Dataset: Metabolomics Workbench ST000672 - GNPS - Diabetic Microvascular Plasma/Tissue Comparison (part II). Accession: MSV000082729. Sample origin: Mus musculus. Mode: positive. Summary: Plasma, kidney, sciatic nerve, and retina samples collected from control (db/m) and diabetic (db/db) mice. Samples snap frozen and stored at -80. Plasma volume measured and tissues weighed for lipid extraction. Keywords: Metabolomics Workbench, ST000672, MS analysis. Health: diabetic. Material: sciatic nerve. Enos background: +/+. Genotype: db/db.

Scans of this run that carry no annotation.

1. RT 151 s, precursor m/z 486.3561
88.1130 279
100.1102 11
102.1263 19
305.2340 10
383.1214 130
399.2506 23
428.3635 129
443.2523 283
468.2402 37
469.1921 25
486.3503 999

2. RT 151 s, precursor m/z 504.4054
85.0298 24
145.9999 18
195.0044 28
341.3038 120
381.2987 25
403.2022 27
443.2545 155
461.2634 735
486.3063 26
504.4034 999

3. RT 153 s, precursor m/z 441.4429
88.1134 351
320.2227 41
321.2107 999
339.2213 27
381.1776 34
381.2314 164
381.2755 29
383.3125 85
424.3126 22
441.4413 653

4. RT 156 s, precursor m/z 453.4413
59.0649 54
88.1134 204
100.1129 405
133.0888 172
177.1147 53
228.1921 60
239.1502 154
240.1592 103
315.1290 88
333.1328 164
333.2376 55
336.3236 146
354.3401 156
366.2047 191
393.1775 79
393.2901 59
436.3741 999
453.4415 587

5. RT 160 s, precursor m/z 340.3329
59.0628 999
88.1144 89
93.0728 32
100.1139 104
102.1278 93
151.0750 24
175.1344 35
211.0967 89
213.1432 48
219.0171 29
220.0171 39
239.1442 92
282.2732 92
323.1248 35
323.2061 59
323.2822 24
323.2949 36
340.3359 708

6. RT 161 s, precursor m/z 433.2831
123.1152 87
188.1058 28
202.1260 48
214.1240 24
216.1414 60
218.1505 30
231.1523 37
294.2518 28
342.2757 60
347.1732 60
360.2932 274
375.1863 47
375.2074 26
377.2094 29
377.2222 26
377.2313 79
398.3109 24
433.2819 999

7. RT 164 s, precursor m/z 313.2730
91.0552 704
121.0272 38
149.0237 999
181.0811 35
205.0852 263
239.0665 60
295.2162 22
296.1803 23
296.2071 22
313.2700 88

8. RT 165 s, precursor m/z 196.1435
54.9423 70
69.9632 152
71.9413 123
73.0316 59
112.0516 152
113.0404 33
113.9523 981
131.9696 32
141.9618 32
151.0936 63
154.0977 149
154.1222 28
154.9782 999
155.0153 28
179.0891 45
179.1029 30
196.1428 384

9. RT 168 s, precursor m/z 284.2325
88.1133 999
114.9624 186
127.0860 214
133.0886 162
155.0795 129
183.0753 112
196.1452 102
197.1308 354
199.1805 183
225.1184 121
239.1454 393
242.1505 121
249.1449 123
249.1896 107
267.1417 403
267.1892 157
267.2333 144
284.2325 840

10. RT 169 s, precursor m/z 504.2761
118.9214 11
161.9615 32
443.2231 544
461.2405 26
469.3436 17
486.3485 21
502.6768 11
504.2787 999

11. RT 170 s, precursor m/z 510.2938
86.0965 14
104.1079 96
124.9989 20
167.9801 59
184.0734 132
449.2413 372
467.2488 14
492.3409 34
493.4198 17
510.2935 999

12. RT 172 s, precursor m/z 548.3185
88.1163 37
176.9794 193
206.9890 80
236.9999 354
313.2433 42
389.2281 47
427.2595 99
445.2488 564
488.2994 764
489.2640 53
489.2839 112
505.2788 999
506.3028 90

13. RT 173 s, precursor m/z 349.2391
84.0820 65
88.1145 133
149.0248 999
149.0456 29
185.9568 129
233.1436 72
247.1276 149
254.8985 38
254.9161 170
262.0735 38
286.9030 240
296.9004 244
296.9249 122
314.9169 293
331.9566 689

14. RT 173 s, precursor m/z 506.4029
88.1156 148
100.1133 42
104.1101 64
112.0873 22
125.0009 117
184.0706 999
423.2178 130
453.2220 89
489.2655 93

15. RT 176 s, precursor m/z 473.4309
88.0766 18
88.1135 805
412.2853 21
413.2659 41
430.2940 64
473.4329 999

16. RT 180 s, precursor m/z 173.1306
69.9655 461
71.9390 840
89.0383 520
91.0568 413
105.0714 113
113.9525 999
131.0822 874
145.1046 265
154.9850 548
158.0802 415

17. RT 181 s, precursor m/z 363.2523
57.0716 276
83.0858 44
96.0881 34
99.1166 137
121.0287 42
149.0253 999
236.2466 43
247.1349 274
254.2522 66
254.2633 121
262.1503 22
265.1411 110
272.2671 56
280.2178 35
328.2942 959
346.1776 52
346.3024 533

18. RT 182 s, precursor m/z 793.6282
178.1245 21
221.1744 264
222.1801 26
244.1971 21
249.1665 27
250.1775 266
266.1740 126
334.3189 32
362.3000 109
391.2654 22
406.2940 92
408.3083 999
689.4913 84
733.4899 22
776.6221 43
793.6271 293

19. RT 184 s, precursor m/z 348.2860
86.0970 18
98.9843 210
100.1154 31
113.0615 37
119.0829 29
174.9918 59
176.9909 94
210.9537 42
252.9997 125
255.0041 77
265.1215 31
276.9074 63
313.1805 29
313.2398 38
313.2786 19
331.0012 336
331.2421 68
348.2879 999

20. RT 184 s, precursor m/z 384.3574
59.0636 138
88.1144 91
100.1147 24
102.1284 68
123.1123 37
227.1292 110
255.1251 149
288.9238 77
288.9445 27
297.2135 24
310.2158 128
323.2237 184
324.2294 999
325.2295 41
349.3129 32
367.2652 70
367.3128 22

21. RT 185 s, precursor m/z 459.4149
74.1035 280
88.1139 76
89.1130 77
133.0238 94
325.1949 513
333.3226 223
339.2061 999
399.2289 569
399.2649 244
442.3334 342
459.4160 523

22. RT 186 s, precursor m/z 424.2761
239.1496 102
323.2257 999
341.2312 49
351.3463 21
364.2508 49
383.2470 109
407.3387 27

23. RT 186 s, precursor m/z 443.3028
309.2101 230
323.2253 999
383.2475 221
383.2852 32
385.2325 24
425.3718 29
443.3051 27

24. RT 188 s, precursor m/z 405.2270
133.1018 10
239.1503 7
322.2084 15
323.2269 294
327.9507 23
345.2049 43
345.2910 12
364.0869 32
364.2512 40
387.3522 17
405.2299 999

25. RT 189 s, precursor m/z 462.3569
55.0593 9
83.0886 47
100.1126 382
207.0298 22
313.0158 31
325.0340 42
341.0072 14
341.0261 50
355.0809 14
379.2174 30
421.2050 24
421.2963 55
429.0858 40
445.1099 76
445.1306 102
445.1826 8
462.3607 999

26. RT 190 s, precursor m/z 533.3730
59.0636 163
143.1171 6
143.1474 16
309.2259 9
383.2436 11
442.3713 23
473.3255 23
474.2533 12
515.4427 28
515.4655 12
533.3737 999

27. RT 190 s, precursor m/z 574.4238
100.1134 172
104.1065 22
146.9816 32
212.2038 15
306.0995 56
369.3347 92
410.3212 65
514.2823 54
514.3037 24
515.2849 48
515.3137 421
574.4189 999

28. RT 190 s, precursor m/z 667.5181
309.2093 214
323.2258 275
327.2197 9
341.2307 10
383.2477 41
607.4929 246
607.5483 7
649.4996 8
665.3944 8
667.5173 999

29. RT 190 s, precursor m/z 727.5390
309.2089 173
323.2249 169
383.2488 74
443.2672 182
607.4920 191
667.5159 999
727.5347 86

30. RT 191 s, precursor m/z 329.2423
62.0628 23
80.9740 5
88.1115 6
98.9847 124
174.9893 67
176.9896 46
250.9942 19
251.0055 29
252.9954 117
270.1419 35
311.3115 20
312.1516 10
312.2964 41
329.2415 999

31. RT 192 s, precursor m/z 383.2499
323.2256 999
324.2221 30
341.2366 27
365.3250 24
383.2519 208

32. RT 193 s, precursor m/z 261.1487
98.9777 999
99.9763 136
99.9869 28
102.1294 28
140.0025 161
141.0085 97
158.9961 247
159.0150 35
159.0357 159
159.9986 230
160.0367 319
200.0221 119
200.0656 178
201.0266 199
201.0643 238
220.0933 249

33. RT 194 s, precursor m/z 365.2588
57.0724 155
58.0778 56
59.0634 40
99.1194 61
149.0249 364
150.0270 405
151.0291 228
222.0898 50
222.1227 50
240.1064 42
248.1315 36
249.1422 237
282.1584 57
323.2103 101
324.2315 142
324.2505 49
348.2908 38
365.2628 999

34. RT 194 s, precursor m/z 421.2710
59.0631 650
59.0870 21
88.1128 40
98.9748 23
112.9990 207
143.1526 28
169.0271 999
198.9625 47
257.0041 133
314.0037 40
326.0422 33
326.0515 27
338.1979 42
338.9727 66
339.2007 54
339.2226 39
386.3636 22
421.2704 978

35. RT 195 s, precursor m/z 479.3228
59.0636 175
88.1130 766
89.1167 161
323.2128 21
477.8121 46
479.3252 999

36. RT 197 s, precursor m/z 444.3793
59.0635 333
185.1173 10
315.1820 22
323.2220 8
324.2337 26
384.2482 8
427.3077 14
444.3789 999

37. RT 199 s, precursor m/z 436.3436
57.0719 25
74.1007 42
88.1169 61
113.1348 47
149.0227 428
167.0336 105
167.0431 17
217.1408 36
218.1328 26
232.1535 20
261.1452 32
261.1589 36
279.1626 75
377.2099 22
378.2106 109
391.2844 616
419.2720 46
436.3389 999

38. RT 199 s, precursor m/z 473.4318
88.0741 22
88.1130 884
413.2678 185
473.4299 999

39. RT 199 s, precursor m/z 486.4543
83.0892 95
88.1138 619
100.1127 999
101.1109 538
245.1879 33
303.2313 73
323.2236 38
385.2423 41
399.2477 251
426.2892 130
443.3156 176
451.3621 133

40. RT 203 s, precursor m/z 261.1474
98.9763 999
99.9788 288
112.9385 50
140.0012 327
140.0094 56
141.0029 266
141.0121 56
141.0407 252
158.9921 208
159.0333 327
160.0160 119
160.0371 264
200.0590 234
201.0194 33
201.0604 167
244.1299 147
261.1444 286

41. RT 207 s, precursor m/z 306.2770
88.1141 692
98.9797 67
100.1162 54
113.0602 158
171.1311 61
173.0771 41
219.1756 106
222.0921 92
223.1376 101
227.2040 47
228.9732 102
264.1361 182
264.1584 50
271.1548 64
271.1943 51
289.0556 53
289.2212 66
306.2783 999

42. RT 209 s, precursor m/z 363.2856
57.0748 42
149.0231 631
178.0616 14
198.9045 22
198.9804 37
214.9832 20
222.9147 19
227.1962 17
240.9892 31
241.0279 29
242.9848 80
247.1351 109
259.0320 17
262.0906 20
280.2035 42
302.9289 19
303.0259 58
363.2888 999

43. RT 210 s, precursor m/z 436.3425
71.0875 14
88.1133 17
121.0310 17
149.0221 515
167.0332 72
261.1468 25
279.1593 90
365.3259 14
391.2826 598
419.3092 14
419.3519 15
419.3773 13
436.3423 999

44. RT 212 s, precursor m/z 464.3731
74.0979 141
86.0983 9
88.1133 138
125.0005 18
149.0247 7
165.0919 16
171.1383 8
184.0719 17
292.3001 11
341.0194 27
404.2358 14
423.3237 22
429.0896 33
429.3710 10
447.1055 18
447.1272 11
447.2862 30
464.3799 999

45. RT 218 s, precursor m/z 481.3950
88.1137 420
89.1160 137
90.1186 32
257.0033 55
281.1959 28
327.2922 150
340.2906 85
361.0374 32
373.9752 24
380.2634 33
421.1539 26
421.2678 142
421.3147 43
423.3301 43
437.2339 35
446.1148 35
463.3267 56
481.3937 999

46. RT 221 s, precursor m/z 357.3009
59.0640 236
88.1143 786
102.1258 191
161.0939 150
190.9458 245
213.1850 999
227.1307 462
228.1305 481
236.9758 254
237.0092 218
249.1825 298
250.1870 709
255.9647 359
256.1688 302
296.9588 407
298.1798 163
316.1842 168
340.3495 457

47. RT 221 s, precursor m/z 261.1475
88.1200 74
98.9762 999
99.9774 195
102.1300 44
140.0032 279
141.0014 211
141.0370 104
158.9905 99
159.0368 70
160.0026 96
160.0379 140
160.0497 48
177.0903 46
200.0652 74
201.0221 161
201.0591 159
201.0677 83
219.0880 78

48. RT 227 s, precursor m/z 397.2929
59.0604 13
59.0634 6
88.1174 38
155.0294 84
172.0361 15
173.0415 161
197.0986 8
216.8907 11
256.9650 26
276.9447 16
285.1702 130
310.3045 13
336.8973 7
337.0755 28
337.1188 10
338.9696 14
355.2470 11
397.2959 999

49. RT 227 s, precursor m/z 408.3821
71.0880 27
113.1329 28
149.0238 999
167.0338 134
261.1489 29
279.1599 95
391.2849 520
391.3596 22
408.3840 60

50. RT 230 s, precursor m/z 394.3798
59.0635 777
71.0879 89
149.0238 673
150.0259 815
151.0296 999
152.0317 378
167.0342 140
168.0356 111
169.0345 131
170.0411 107
195.1199 127
273.9319 100
281.1604 164
282.1702 201
377.2612 193
377.3180 78
377.3344 166
394.3793 890

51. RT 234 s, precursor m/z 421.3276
59.0664 57
74.0978 16
154.9293 46
198.9632 72
240.9876 43
256.9963 282
272.9904 46
300.9907 121
313.9938 50
314.0061 66
326.0446 135
361.0479 35
386.3479 92
386.3673 37
404.3553 131
421.3249 999

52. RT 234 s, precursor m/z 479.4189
88.1131 999
89.1159 269

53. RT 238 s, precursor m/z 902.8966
649.2087 26
689.2427 30
767.2899 73
768.2921 53
807.3207 51
808.3237 43
885.3666 705
886.3692 999
887.3702 25

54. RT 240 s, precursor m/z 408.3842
71.0871 29
113.1338 25
121.0276 20
149.0235 999
167.0337 147
261.1482 36
279.1590 92
391.2840 599
391.3572 30
408.3832 56

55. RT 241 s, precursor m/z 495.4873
88.1137 123
97.0803 26
102.1283 58
103.1354 27
171.0061 57
301.1446 133
323.3544 24
408.2579 27
413.2649 999
413.3054 40
478.3594 58
478.3964 101
495.4926 215

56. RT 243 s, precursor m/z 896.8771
649.2348 65
689.2554 56
711.5829 23
711.6318 76
807.3146 61
885.3693 849
886.3665 194
886.4147 51
888.3860 127
890.3605 81
891.3746 999
892.3543 68
892.3758 151
892.4259 26
896.8809 217

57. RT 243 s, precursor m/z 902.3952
571.1633 22
649.2096 63
689.2398 73
729.2723 30
767.2866 160
807.3178 134
882.5400 29
885.3648 999
886.3635 137
886.6176 34
886.8837 20
887.0843 38
887.3112 44
887.3353 28
887.5488 20
887.7617 162
902.3920 136

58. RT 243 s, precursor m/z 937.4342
767.2917 58
807.3365 25
885.3678 999
886.3659 91
902.3963 184
937.4370 59

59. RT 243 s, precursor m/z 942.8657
59.0636 24
689.2480 22
767.2996 57
807.3293 85
885.3639 410
886.3457 37
886.3721 49
904.3380 999
904.8095 31
904.8432 172
904.8927 25
908.3648 31
934.3498 107
942.8643 637

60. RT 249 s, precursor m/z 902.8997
689.2397 21
767.2867 53
768.2913 47
807.3214 40
808.3240 36
885.3664 588
886.3698 999
